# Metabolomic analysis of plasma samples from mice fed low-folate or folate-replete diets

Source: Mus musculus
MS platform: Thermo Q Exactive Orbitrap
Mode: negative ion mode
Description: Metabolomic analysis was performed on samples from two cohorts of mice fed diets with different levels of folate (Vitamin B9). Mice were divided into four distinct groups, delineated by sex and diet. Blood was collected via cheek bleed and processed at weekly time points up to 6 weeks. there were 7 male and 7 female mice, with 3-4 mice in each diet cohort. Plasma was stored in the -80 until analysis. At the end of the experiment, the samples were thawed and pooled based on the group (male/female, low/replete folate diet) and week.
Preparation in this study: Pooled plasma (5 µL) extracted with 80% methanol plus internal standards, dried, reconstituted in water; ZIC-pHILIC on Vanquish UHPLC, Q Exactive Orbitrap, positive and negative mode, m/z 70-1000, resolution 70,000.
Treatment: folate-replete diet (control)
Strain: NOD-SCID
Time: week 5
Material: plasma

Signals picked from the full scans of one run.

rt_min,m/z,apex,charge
6.35,190.010,3.8e4,-
6.35,176.057,3.6e4,-
6.35,396.099,3.2e4,-
6.35,302.053,3.0e4,-
6.35,406.954,2.8e4,-
6.37,134.050,2.7e5,-
6.37,354.108,2.2e5,1
6.37,407.174,1.1e5,-
6.37,339.124,6.3e4,-
6.37,188.037,5.5e4,-
6.37,380.130,5.1e4,-
6.37,153.055,4.5e4,-
6.37,223.135,3.7e4,-
6.37,150.002,2.8e4,-
6.37,151.077,2.6e4,-
6.37,385.035,2.6e4,-
6.39,374.116,1.5e5,1
6.39,162.078,1.1e5,-
6.39,445.130,9.2e4,-
6.39,204.081,8.7e4,-
6.39,253.020,5.2e4,-
6.39,183.103,5.0e4,-
6.39,279.060,4.6e4,-
6.39,320.063,4.2e4,-
6.39,121.041,3.2e4,-
6.39,279.164,3.2e4,-
6.39,152.072,2.6e4,-
6.41,140.987,2.0e5,-
6.41,330.997,7.9e4,-
6.41,484.994,6.9e4,-
6.41,169.088,5.2e4,-
6.41,211.098,5.1e4,-
6.41,156.054,4.0e4,-
6.41,186.057,3.8e4,-
6.41,226.109,3.4e4,-
6.41,371.067,2.9e4,-
6.41,129.033,2.6e4,-
6.41,467.112,2.6e4,-
6.43,408.091,3.0e5,-
6.43,379.979,1.3e5,1
6.43,655.230,7.8e4,1
6.43,323.009,7.0e4,-
6.43,142.999,7.0e4,-
6.43,159.093,6.7e4,-
6.43,403.045,5.0e4,-
6.43,308.015,3.5e4,-
6.43,419.012,3.4e4,-
6.43,296.115,3.0e4,-
6.43,596.124,3.0e4,-
6.43,153.067,2.6e4,-
6.45,142.067,1.8e5,-
6.45,241.039,1.3e5,-
6.45,455.026,1.2e5,1
6.45,203.093,1.2e5,-
6.45,451.137,9.9e4,1
6.45,640.246,9.7e4,1
6.45,324.006,5.9e4,-
6.45,324.073,5.7e4,-
6.45,361.968,4.7e4,-
6.45,130.067,3.9e4,-
6.45,173.082,3.7e4,-
6.45,399.988,3.0e4,-
6.45,203.158,2.9e4,-
6.45,859.538,2.6e4,-
6.47,265.058,2.1e5,-
6.47,328.024,1.7e5,1
6.47,203.075,1.3e5,-
6.47,392.127,1.2e5,-
6.47,437.016,8.7e4,-
6.47,281.032,5.7e4,-
6.47,337.143,4.3e4,-
6.47,181.088,3.9e4,-
6.47,473.119,3.6e4,-
6.47,888.572,3.6e4,-
6.47,311.115,3.4e4,-
6.47,316.112,3.0e4,-
6.47,118.041,2.8e4,-
6.47,414.877,2.6e4,-
6.49,411.091,6.7e4,-
6.49,325.185,3.7e4,-
6.49,858.529,2.9e4,-
6.49,154.051,2.5e4,-
6.49,895.596,2.5e4,-
6.51,310.097,1.0e5,-
6.51,253.051,5.9e4,-
6.51,409.095,4.9e4,-
6.51,440.874,4.3e4,-
6.51,170.083,4.2e4,-
6.51,122.025,2.8e4,-
6.53,182.013,5.9e4,-
6.53,281.151,3.8e4,-
6.53,166.047,2.7e4,-
6.53,347.004,2.7e4,-
6.55,331.030,5.6e4,-
6.55,272.884,4.8e4,-
6.55,238.987,4.2e4,-
6.55,286.913,3.5e4,-
6.55,239.093,3.3e4,-
6.55,766.545,3.0e4,-
6.55,359.133,3.0e4,-
6.55,199.062,2.9e4,-
6.55,172.001,2.7e4,-
6.55,189.089,2.6e4,-
6.57,201.114,7.1e4,-
6.57,203.094,5.8e4,-
6.57,414.109,5.3e4,-
6.57,229.156,5.0e4,-
6.57,372.972,3.8e4,-
6.57,126.056,2.6e4,-
6.59,348.088,2.3e5,1
6.59,467.142,5.5e4,-
6.59,370.870,3.8e4,-
6.59,166.047,2.9e4,-
6.59,164.036,2.8e4,-
6.61,292.892,1.2e5,-
6.61,234.922,5.0e4,-
6.61,275.936,3.1e4,-
6.63,141.003,3.0e4,-
6.63,254.016,2.7e4,-
6.63,169.062,2.6e4,-
6.63,210.932,2.6e4,-
6.63,285.800,2.5e4,-
6.65,495.120,2.7e5,1
6.65,207.831,1.0e5,-
6.65,194.058,6.1e4,-
6.65,301.141,5.9e4,-
6.65,127.052,4.7e4,-
6.65,150.068,3.5e4,-
6.65,317.996,3.4e4,-
6.65,174.963,2.7e4,-
6.65,293.892,2.6e4,-
6.67,126.020,1.1e5,-
6.67,292.768,4.0e4,-
6.67,137.987,2.9e4,-
6.67,224.093,2.9e4,-
6.67,390.951,2.6e4,-
6.69,242.079,2.2e5,1
6.69,340.105,9.2e4,-
6.69,156.067,6.4e4,-
6.69,82.030,3.0e4,-
6.69,192.034,2.9e4,-
6.71,144.031,1.7e5,-
6.71,249.008,7.1e4,-
6.73,180.053,9.0e4,-
6.73,172.993,3.6e4,-
6.73,312.113,2.8e4,-
6.73,139.015,2.5e4,-
6.75,303.121,2.4e5,1
6.75,166.047,3.3e4,-
6.75,185.869,2.8e4,-
6.77,125.991,8.6e4,-
6.77,298.957,7.6e4,-
6.77,367.152,4.7e4,-
6.77,392.033,3.5e4,-
6.77,134.029,2.5e4,-
6.79,376.935,1.5e5,-
6.79,301.006,1.4e5,-
6.79,308.078,1.3e5,-
6.79,196.073,1.3e5,-
6.79,79.957,1.0e5,-
6.79,203.054,7.0e4,-
6.79,202.969,5.3e4,-
6.79,141.067,5.1e4,-
6.79,404.980,3.5e4,-
6.79,352.106,3.3e4,-
6.79,186.018,3.1e4,-
6.79,291.008,2.9e4,-
6.79,207.069,2.9e4,-
6.79,396.975,2.6e4,-
6.81,101.025,2.5e5,-
6.81,131.035,1.0e5,-
6.81,289.017,7.1e4,-
6.81,201.036,5.7e4,-
6.81,187.025,4.3e4,-
6.81,246.067,3.7e4,-
6.81,317.019,3.5e4,-
6.81,293.001,3.1e4,-
6.81,334.120,3.0e4,-
6.81,336.080,2.9e4,-
6.81,168.059,2.6e4,-
6.83,113.025,2.0e5,-
6.83,291.090,1.9e5,-
6.83,367.038,1.5e5,-
6.83,247.064,1.4e5,-
6.83,199.038,1.3e5,-
6.83,267.035,1.3e5,-
6.83,335.116,1.3e5,-
6.83,130.051,1.2e5,-
6.83,222.013,1.2e5,-
6.83,387.078,8.5e4,-
6.83,374.150,7.2e4,-
6.83,290.094,6.3e4,-
6.83,203.068,5.1e4,-
6.83,122.976,5.0e4,-
6.83,285.046,4.6e4,-
6.83,374.088,3.8e4,-
6.83,201.018,3.3e4,-
6.83,195.906,3.2e4,-
6.83,318.001,3.1e4,-
6.83,74.025,2.7e4,-
6.84,173.057,3.1e5,1
6.84,300.987,2.8e5,1
6.84,345.013,2.8e5,1
6.84,299.990,8.5e4,-
6.84,120.039,8.2e4,-
6.84,378.964,7.8e4,-
6.84,344.017,6.6e4,-
6.84,71.014,5.9e4,-
6.84,124.995,5.4e4,-
6.84,229.034,4.8e4,-
6.84,203.042,4.0e4,-
6.84,147.050,3.0e4,-
6.84,328.926,2.6e4,-
6.84,120.997,2.5e4,-
6.86,93.046,1.8e5,-
6.86,145.051,7.6e4,-
6.86,167.035,7.4e4,-
6.86,160.992,5.0e4,-
6.86,97.030,3.4e4,-
6.86,277.016,2.8e4,-
6.86,181.062,2.7e4,-
6.88,318.997,1.2e5,-
6.88,278.125,7.1e4,-
6.88,173.093,6.1e4,-
6.88,241.010,4.8e4,-
6.88,366.995,4.8e4,-
6.88,236.933,3.8e4,-
6.88,145.124,3.2e4,-
6.88,266.039,3.2e4,-
6.88,163.117,3.1e4,-
6.88,304.035,3.0e4,-
6.88,159.018,2.9e4,-
6.88,144.997,2.9e4,-
6.88,125.061,2.5e4,-
6.88,422.991,2.5e4,-
6.90,153.031,2.4e5,-
6.90,196.867,2.1e5,-
6.90,172.008,1.5e5,-
6.90,185.023,9.1e4,-
6.90,234.934,5.1e4,-
6.90,369.062,4.8e4,-
6.90,91.040,2.9e4,-
6.90,203.870,2.8e4,-
6.90,225.025,2.6e4,-
6.90,139.077,2.5e4,-
6.92,216.100,2.0e5,-
6.92,264.088,3.4e4,-
6.92,166.062,3.2e4,-
6.92,158.083,3.2e4,-
6.92,227.794,2.5e4,-
6.94,265.045,9.1e4,-
6.94,320.049,3.6e4,-
6.94,257.115,3.1e4,-
6.96,146.083,3.0e5,-
6.96,230.104,1.5e5,-
6.96,355.099,4.6e4,-
6.96,163.070,3.7e4,-
6.96,221.183,3.4e4,-
6.96,361.008,2.8e4,-
6.98,161.010,4.6e4,-
6.98,420.857,2.6e4,-
7.02,205.833,2.6e5,-
7.02,203.835,2.5e5,-
7.02,376.072,5.9e4,-
7.02,221.067,3.8e4,-
7.06,244.906,2.7e4,-
7.06,223.109,2.7e4,-
7.06,240.089,2.6e4,-
7.08,128.072,7.2e4,-
7.08,215.068,4.1e4,-
7.08,470.010,3.9e4,-
7.08,221.083,3.8e4,-
7.08,167.054,3.3e4,-
7.10,868.553,2.9e5,-
7.10,239.060,1.5e5,-
7.10,233.078,7.0e4,-
7.10,760.235,3.8e4,-
7.10,436.859,2.7e4,-
7.12,281.113,5.7e4,-
7.12,254.104,3.7e4,-
7.12,285.099,2.6e4,-
7.14,105.936,2.4e5,-
7.14,75.009,1.7e5,-
7.14,127.077,9.1e4,-
7.14,215.057,7.4e4,-
7.14,143.047,7.2e4,-
7.14,242.044,5.3e4,-
7.14,116.067,4.7e4,-
7.14,157.026,4.6e4,-
7.14,250.037,4.2e4,-
7.14,197.082,3.4e4,-
7.14,174.963,2.7e4,-
7.14,172.143,2.5e4,-
7.16,290.038,1.2e5,-
7.16,298.914,1.1e5,-
7.16,238.128,7.5e4,-
7.16,327.161,6.1e4,-
7.16,342.136,3.9e4,-
7.16,241.120,3.9e4,-
7.16,155.083,3.5e4,-
7.16,262.029,3.2e4,-
7.16,166.047,3.1e4,-
7.16,194.069,3.1e4,-
7.16,116.039,2.9e4,-
7.16,234.042,2.7e4,-
7.18,868.983,2.4e5,-
7.18,152.987,3.4e4,-
7.18,297.918,3.1e4,-
7.18,224.093,3.0e4,-
7.18,82.030,2.7e4,-
7.20,869.126,1.9e5,-
7.20,868.411,1.6e5,1
7.20,869.269,1.2e5,-
7.20,868.268,1.1e5,-
7.20,244.120,4.6e4,-
7.20,290.030,3.9e4,-
7.20,121.082,3.7e4,-
7.22,217.109,2.0e5,-
7.22,171.067,1.9e5,-
7.22,255.133,1.4e5,1
7.22,310.130,8.0e4,-
7.22,908.675,6.0e4,-
7.22,344.148,4.0e4,-
7.22,117.069,3.7e4,-
7.22,371.976,2.7e4,-
7.24,151.027,1.1e5,-
7.24,908.926,6.0e4,-
7.24,168.078,5.2e4,-
7.24,760.109,5.1e4,-
7.24,390.983,3.9e4,-
7.24,302.137,2.9e4,-
7.24,192.024,2.9e4,-
7.24,726.939,2.8e4,-
7.26,206.047,1.5e5,-
7.26,372.972,8.2e4,-
7.26,294.994,8.0e4,-
7.26,729.489,4.2e4,-
7.26,179.022,3.1e4,-
7.26,398.874,3.0e4,-
7.26,491.992,2.7e4,-
7.26,116.079,2.7e4,-
7.26,216.088,2.6e4,-
7.26,275.042,2.5e4,-
7.28,250.073,2.1e5,1
7.28,759.984,4.6e4,-
7.28,235.122,4.0e4,-
7.28,114.902,2.5e4,-
7.30,304.067,6.0e4,-
7.30,165.077,6.0e4,-
7.32,156.956,4.1e4,-
7.32,328.156,3.6e4,-
7.34,181.037,6.2e4,-
7.34,117.056,3.5e4,-
7.34,877.258,3.0e4,-
7.36,173.057,3.0e5,1
7.36,312.012,5.3e4,-
7.36,253.118,5.2e4,-
7.36,380.864,4.2e4,-
7.36,908.425,3.5e4,-
7.38,376.137,3.8e4,-
7.38,206.951,3.6e4,-
7.38,871.271,3.5e4,-
7.38,168.059,2.7e4,-
7.40,326.962,1.4e5,-
7.40,729.346,7.0e4,-
7.40,909.177,6.5e4,-
7.40,174.978,3.4e4,-
7.40,888.572,3.2e4,-
7.42,300.040,1.0e5,-
7.42,366.081,8.0e4,-
7.42,227.104,4.3e4,-
7.42,319.068,3.4e4,-
7.42,166.047,2.7e4,-
7.44,345.024,5.1e4,-
7.44,156.067,4.4e4,-
7.44,125.097,3.9e4,-
7.44,871.128,3.2e4,-
7.44,909.427,3.0e4,-
7.46,125.900,2.7e5,-
7.46,292.892,1.6e5,-
7.46,288.022,1.3e5,-
7.46,298.094,1.0e5,-
7.46,175.073,9.4e4,-
7.46,404.940,8.1e4,-
7.46,132.067,7.9e4,-
7.46,294.889,2.6e4,-
7.48,251.102,1.7e5,-
7.48,851.240,8.1e4,-
7.48,257.116,7.6e4,-
7.48,325.145,7.3e4,-
7.48,877.089,6.3e4,-
7.48,235.954,3.0e4,-
7.48,325.986,2.8e4,-
7.50,402.135,1.1e5,1
7.50,850.739,7.9e4,3
7.50,729.203,7.4e4,-
7.50,632.176,4.2e4,-
7.50,260.014,4.0e4,-
7.52,300.073,7.6e4,-
7.52,871.415,3.8e4,-
